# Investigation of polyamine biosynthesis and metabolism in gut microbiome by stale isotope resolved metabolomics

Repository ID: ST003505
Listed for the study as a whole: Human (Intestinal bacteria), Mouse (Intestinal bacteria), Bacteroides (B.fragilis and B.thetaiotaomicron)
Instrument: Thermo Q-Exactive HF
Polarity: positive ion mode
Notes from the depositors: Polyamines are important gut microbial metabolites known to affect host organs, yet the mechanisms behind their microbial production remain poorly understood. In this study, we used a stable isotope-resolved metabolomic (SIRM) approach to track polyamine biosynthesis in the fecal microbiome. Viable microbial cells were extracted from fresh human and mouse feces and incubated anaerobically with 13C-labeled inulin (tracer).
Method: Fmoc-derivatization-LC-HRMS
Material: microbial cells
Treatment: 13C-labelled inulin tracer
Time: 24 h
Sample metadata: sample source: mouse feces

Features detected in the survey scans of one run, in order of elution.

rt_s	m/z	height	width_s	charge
119	101.0963	1.6e6	5	-
119	115.1118	1.2e6	9	-
119	131.1566	8.3e5	2	-
120	116.0527	1.9e6	2	-
120	79.0547	1.8e6	3	-
120	130.1181	6.8e5	1	-
121	158.0026	3.7e6	64	1
121	85.0652	9.2e5	6	-
122	91.0393	2.0e6	4	-
122	89.0601	4.3e6	3	-
122	114.0914	2.0e6	5	-
122	116.0527	1.9e6	3	-
122	101.0963	1.6e6	1	-
122	115.0390	1.5e6	4	-
122	153.1271	2.9e6	51	-
123	102.1279	3.0e6	2	-
124	85.0652	1.0e6	5	-
124	104.0497	5.0e6	4	-
124	205.0968	1.9e6	7	1
124	101.0963	1.6e6	3	-
124	188.0703	3.5e6	7	1
125	208.0456	6.4e5	6	-
125	102.1279	2.8e6	1	-
126	102.1280	3.0e6	5	-
126	88.1125	2.1e6	2	-
126	114.0914	1.8e6	2	-
126	79.0548	1.7e6	3	-
127	114.0914	1.8e6	2	-
128	89.0601	4.4e6	3	-
128	115.1118	1.2e6	3	-
128	91.0393	1.8e6	1	1
129	136.0213	1.7e6	4	-
129	101.0963	1.7e6	6	-
129	104.0497	4.9e6	4	-
129	116.0527	2.0e6	6	-
129	131.1559	1.1e6	8	-
130	88.1125	2.1e6	5	-
130	79.0548	1.8e6	4	-
130	231.1698	1.7e6	7	1
130	115.1118	1.1e6	2	-
130	183.1125	9.0e5	7	-
131	316.2112	2.9e6	7	1
132	104.0497	4.4e6	3	-
132	89.0601	4.4e6	4	-
132	81.0704	2.1e6	11	-
132	130.1186	7.7e5	2	-
132	116.0527	2.1e6	3	-
132	136.0213	1.9e6	12	-
133	130.1542	2.3e6	7	-
133	130.1992	8.0e5	2	-
134	102.1280	3.1e6	9	-
134	104.0497	3.8e6	2	-
134	91.0393	2.0e6	3	-
135	89.0601	4.4e6	3	-
135	116.0527	2.1e6	2	-
135	88.1125	2.0e6	4	-
135	228.1338	1.3e6	8	-
135	171.1125	7.3e5	7	1
135	81.0704	1.9e6	1	-
135	101.0963	1.6e6	3	-
135	293.1126	7.7e5	7	1
135	155.0811	6.3e5	7	-
135	104.0497	4.3e6	2	-
135	211.1073	9.8e5	7	1
136	114.0914	1.9e6	4	-
136	116.0527	2.1e6	2	-
136	81.0704	1.9e6	2	-
137	89.0601	4.3e6	2	1
137	88.1125	2.3e6	3	-
137	373.3028	1.5e6	106	-
137	508.2505	7.5e5	7	1
138	158.0026	3.6e6	2	-
138	116.0527	1.9e6	3	-
139	101.0963	1.7e6	2	-
139	130.0081	1.2e6	169	1
139	158.0026	3.6e6	3	-
139	130.1641	2.1e6	39	-
140	80.0500	1.1e6	10	1
140	130.1196	7.6e5	3	-
140	104.0497	4.9e6	2	1
140	297.0819	4.6e6	308	-
140	91.0393	1.9e6	4	-
140	322.1755	9.9e5	7	1
141	89.0601	4.7e6	6	-
141	79.0548	1.8e6	1	-
141	264.1313	6.4e5	7	1
141	116.0527	2.1e6	6	-
141	91.0394	1.9e6	5	-
141	101.0964	1.8e6	4	-
142	242.1494	3.3e6	8	1
142	225.1229	2.0e6	7	1
142	102.1280	2.9e6	2	-
142	81.0704	2.0e6	8	-
143	114.0914	1.9e6	9	-
143	201.1230	1.4e6	8	1
144	261.0898	1.6e6	8	-
144	298.1156	6.1e5	8	-
144	136.0213	1.7e6	3	-
145	102.1280	3.0e6	2	-
145	276.1337	2.9e6	8	1
145	259.1072	1.3e6	8	1
145	104.0497	4.9e6	6	-
145	89.0601	4.5e6	4	-
145	81.0704	2.0e6	2	-
145	101.0963	1.7e6	2	-
145	135.1165	1.4e6	108	-
146	263.1384	6.7e5	6	1
146	91.0393	1.8e6	2	-
147	79.0548	1.7e6	7	-
147	80.0500	1.1e6	3	-
147	116.0527	2.1e6	2	-
147	89.0601	4.6e6	4	-
148	298.0809	8.6e5	220	-
149	91.0393	1.8e6	2	-
149	108.0526	1.0e6	8	-
150	80.0500	1.1e6	3	-
150	102.1280	3.3e6	8	-
150	88.0761	7.6e5	321	-
150	293.1903	7.3e5	7	2
150	79.0548	1.6e6	5	-
150	283.1048	8.4e5	8	-
151	115.0391	3.2e6	3	-
151	296.1310	2.5e6	8	1
151	159.0649	1.2e6	14	1
151	115.1118	1.2e6	27	-
151	224.0622	1.1e6	254	-
151	91.0393	2.1e6	5	-
152	88.1125	2.1e6	9	1
152	136.0213	1.7e6	8	-
152	101.0964	1.6e6	3	-
152	228.0473	7.0e5	8	1
152	130.1977	7.2e5	2	-
153	104.0497	4.6e6	5	-
153	115.0390	3.5e6	5	1
153	116.0527	2.1e6	5	-
153	130.1548	2.1e6	4	1
153	130.1190	7.1e5	3	-
153	89.0601	4.3e6	3	-
153	129.1274	9.1e5	20	-
153	95.0858	6.4e5	149	-
154	81.0704	2.1e6	11	-
154	283.1745	6.3e5	7	1
154	171.1125	1.5e6	8	-
155	299.0784	7.4e5	216	-
156	91.0393	1.8e6	2	-
156	130.1990	7.9e5	7	-
157	79.0547	1.7e6	5	-
157	80.0500	1.1e6	10	-
158	101.0963	1.7e6	7	-
158	328.2224	8.5e5	30	-
159	102.1279	3.3e6	7	-
160	245.1854	1.1e6	7	1
160	116.0527	1.9e6	2	1
160	229.1178	1.4e6	9	-
160	225.1228	7.5e5	8	-
161	88.1125	2.1e6	6	-
162	79.0547	1.6e6	3	-
162	116.0527	2.0e6	2	-
162	101.0963	1.6e6	2	-
162	242.1493	1.1e6	8	-
162	85.0652	9.7e5	26	1
163	91.0393	1.9e6	6	1
163	97.1015	6.8e5	244	-
163	80.0500	1.2e6	7	-
164	102.1279	3.1e6	5	1
164	136.0213	1.6e6	2	-
164	101.0963	1.6e6	2	-
165	89.0601	4.6e6	11	-
165	81.0704	2.0e6	12	-
165	79.0548	1.7e6	4	-
165	101.0963	1.6e6	4	-
165	115.1118	1.1e6	3	-
165	130.1990	7.2e5	3	-
167	91.0393	1.9e6	1	-
167	136.0213	1.7e6	4	-
167	262.1261	1.9e6	9	-
168	102.1280	3.0e6	2	-
169	130.1542	2.1e6	7	-
169	116.0527	1.9e6	8	-
169	130.1539	1.8e6	6	-
169	114.0914	2.1e6	2	-
169	130.1228	1.2e6	24	-
170	80.0500	1.1e6	4	-
170	102.1280	3.1e6	2	-
170	130.1180	6.8e5	3	-
170	81.0704	2.0e6	2	-
171	79.0548	1.7e6	3	-
171	225.0424	6.2e5	220	-
171	115.1118	1.1e6	5	-
172	88.1125	2.0e6	4	-
172	101.0963	1.8e6	3	-
172	130.1982	7.4e5	2	-
173	104.0497	4.8e6	3	-
173	89.0601	4.5e6	1	-
173	102.1280	2.8e6	2	-
173	288.1912	2.5e6	6	1
173	79.0548	1.7e6	4	-
173	80.0500	1.0e6	3	-
173	130.1194	6.5e5	2	1
173	91.0393	1.8e6	1	1
173	101.0963	1.8e6	5	-
173	116.0527	2.1e6	4	-
173	136.0213	1.7e6	4	-
173	129.1274	8.0e5	24	-
175	114.0914	2.0e6	7	-
175	102.1280	3.0e6	4	-
175	102.0916	8.0e5	3	-
175	80.0500	9.4e5	1	-
176	85.0652	1.0e6	16	-
176	104.0497	4.9e6	2	-
176	89.0601	4.6e6	4	-
176	153.1271	2.7e6	16	-
176	108.0526	9.6e5	4	-
176	91.0393	2.0e6	3	-
177	455.2128	1.4e6	7	1
177	101.0963	1.7e6	2	1
179	91.0393	1.9e6	4	-
179	81.0704	2.1e6	15	-
179	108.0526	9.6e5	10	-
179	87.0809	9.5e5	126	-
180	162.0757	8.7e5	7	-
180	102.1280	3.1e6	4	-
180	89.0601	4.5e6	3	-
180	114.0914	2.1e6	1	-
180	116.0527	2.0e6	7	-
180	115.1118	1.2e6	5	-
181	88.1125	2.0e6	7	1
181	102.0916	8.0e5	3	-
181	79.0548	1.7e6	7	1
182	102.1280	3.0e6	2	-
182	130.1988	6.6e5	4	-
182	259.1072	6.2e5	7	1
182	114.0914	2.0e6	3	-
182	276.1337	1.2e6	6	1
182	265.1540	8.0e5	6	1
183	89.0601	4.3e6	3	-
183	131.1565	9.1e5	2	-
183	130.1546	1.7e6	3	-
183	101.0963	1.7e6	5	-
183	80.0500	1.0e6	9	-
185	130.1641	1.8e6	9	-
185	80.0500	1.0e6	5	-
185	130.1537	1.7e6	4	-
186	88.1125	1.9e6	2	-
186	136.0213	1.7e6	7	-
186	143.1428	8.9e5	407	-
186	104.0497	4.3e6	10	-
186	130.1641	1.7e6	5	-
186	130.1988	6.5e5	4	-
186	91.0393	1.9e6	8	-
186	101.0963	1.7e6	3	-
187	102.1280	3.0e6	4	-
188	258.9837	3.7e6	10	1
188	108.0526	8.5e5	2	1
189	102.1280	3.2e6	3	-
189	115.1118	1.2e6	18	-
190	300.1982	1.3e6	6	-
190	85.0652	8.9e5	3	-
190	79.0548	1.9e6	9	-
191	130.1542	1.9e6	6	-
191	332.2173	7.4e5	6	1
191	144.1745	6.6e5	6	1
191	300.6998	6.0e5	5	-
191	116.0527	2.0e6	3	-
192	91.0394	2.0e6	5	-
192	130.1185	7.4e5	2	-
192	102.1280	3.1e6	4	-
192	245.1854	1.3e6	6	1
192	344.2272	8.7e5	5	1
192	114.0914	2.1e6	9	-
193	272.1851	1.6e6	5	1
193	80.0500	1.0e6	3	-
193	181.0968	7.0e5	6	-
193	158.0026	3.4e6	47	-
193	131.1559	9.4e5	5	-
193	144.0111	6.1e5	10	-
193	88.1126	1.8e6	2	-
193	120.0236	1.0e6	13	-
193	85.0652	8.3e5	4	-
193	190.0165	7.8e5	9	-
194	101.0964	1.7e6	4	-
194	192.0144	1.2e6	8	1
195	172.0424	1.6e6	7	1
195	115.0390	6.7e5	7	-
195	130.1183	6.3e5	2	-
195	81.0704	2.0e6	7	-
195	108.0527	9.9e5	8	-
196	116.0527	2.0e6	10	-
197	104.0497	4.1e6	5	-
197	130.1549	1.8e6	9	-
197	79.0548	1.7e6	4	-
197	80.0500	1.1e6	4	-
197	243.1334	3.8e6	7	1
197	130.1982	7.2e5	2	-
197	113.0962	6.4e5	279	-
197	89.0601	4.3e6	2	-
198	136.0213	1.7e6	8	-
198	130.1228	1.1e6	6	-
198	225.1229	1.4e6	7	-
198	88.1126	1.8e6	3	-
199	101.0963	1.7e6	5	-
199	108.0526	9.7e5	8	-
199	328.2224	6.7e5	9	-
199	130.1994	7.2e5	2	1
199	130.1228	1.1e6	17	-
200	102.1280	3.1e6	1	-
200	185.1282	2.5e6	6	1
200	81.0704	1.9e6	2	-
200	79.0548	1.7e6	9	-
200	89.0601	4.5e6	3	1
200	80.0500	1.1e6	2	1
200	130.1979	6.1e5	3	-
201	131.1559	9.2e5	2	-
201	604.2964	8.5e5	5	1
201	153.1271	2.7e6	18	-
202	102.1280	3.1e6	3	-
203	555.2440	2.4e6	10	1
204	89.0601	4.3e6	4	-
204	114.0914	3.9e6	14	1
204	81.0704	2.0e6	3	-
204	115.1118	1.2e6	6	-
205	85.0652	8.5e5	8	-
205	501.2182	6.4e5	7	-
205	130.1990	6.2e5	7	-
205	104.0497	4.3e6	9	-
205	116.0527	2.0e6	3	-
206	300.2163	3.3e6	5	1
206	300.1982	2.1e6	5	2
206	130.1548	2.0e6	3	-
206	80.0500	1.1e6	9	-
206	102.1280	3.4e6	5	-
206	443.2128	6.8e5	6	1
207	101.0963	1.8e6	4	-
207	89.0601	4.4e6	2	-
207	153.1271	2.6e6	2	-
207	91.0393	1.7e6	2	-
208	81.0704	2.2e6	3	-
208	88.1125	2.0e6	2	-
208	116.0527	2.0e6	3	-
208	245.1854	1.8e6	6	1
208	115.1118	1.1e6	3	-
208	130.1186	7.3e5	4	1
208	153.1271	2.5e6	2	-
209	102.1279	3.2e6	4	1
209	88.1125	1.9e6	3	-
209	120.0236	1.1e6	158	-
209	229.1001	3.2e6	7	1
209	181.0968	2.1e6	6	1
210	89.0601	4.3e6	2	-
210	91.0393	1.8e6	2	-
210	85.0652	9.6e5	26	-
211	136.0213	1.8e6	6	-
211	115.1118	1.0e6	3	-
211	130.1991	7.1e5	4	-
211	88.1125	1.9e6	2	-
211	130.1641	1.7e6	32	-
212	130.1195	6.6e5	4	-
212	91.0393	1.7e6	5	-
212	80.0500	1.0e6	2	-
212	101.0963	1.6e6	7	-
212	388.2531	1.0e6	5	1
213	102.1280	3.3e6	2	-
213	130.1542	2.0e6	8	-
213	236.1123	6.1e5	6	-
213	185.1282	2.1e6	6	1
213	130.1543	1.6e6	4	-
215	89.0601	4.3e6	7	-
215	243.1334	1.9e6	6	1
215	80.0500	9.8e5	3	-
215	150.0265	9.0e5	181	-
215	136.0213	1.6e6	3	-
216	81.0704	2.0e6	7	-
216	79.0547	1.6e6	3	-
217	130.1548	1.9e6	5	-
217	116.0527	1.9e6	3	-
217	130.1539	1.8e6	6	-
217	80.0500	1.0e6	2	-
217	102.1279	3.2e6	4	-
217	360.1942	1.5e6	7	1
217	101.0963	1.7e6	12	-
218	130.1187	7.4e5	2	-
218	88.1125	2.0e6	4	-
218	116.0527	1.9e6	2	-
218	102.1280	3.2e6	4	-
219	136.0213	1.7e6	2	-
219	80.0500	1.1e6	1	1
219	81.0704	2.0e6	3	-
219	79.0548	1.6e6	3	-
220	104.0497	4.1e6	2	-
221	88.1125	1.9e6	4	-
221	130.1549	1.8e6	5	-
221	79.0548	1.6e6	4	-
221	130.1186	6.5e5	3	-
222	328.1859	2.1e6	6	1
222	136.0213	1.6e6	7	-
222	116.0527	1.9e6	3	1
222	130.1639	1.8e6	7	1
223	130.1982	6.7e5	3	-
223	130.1538	2.3e6	8	1
223	88.1125	1.8e6	2	-
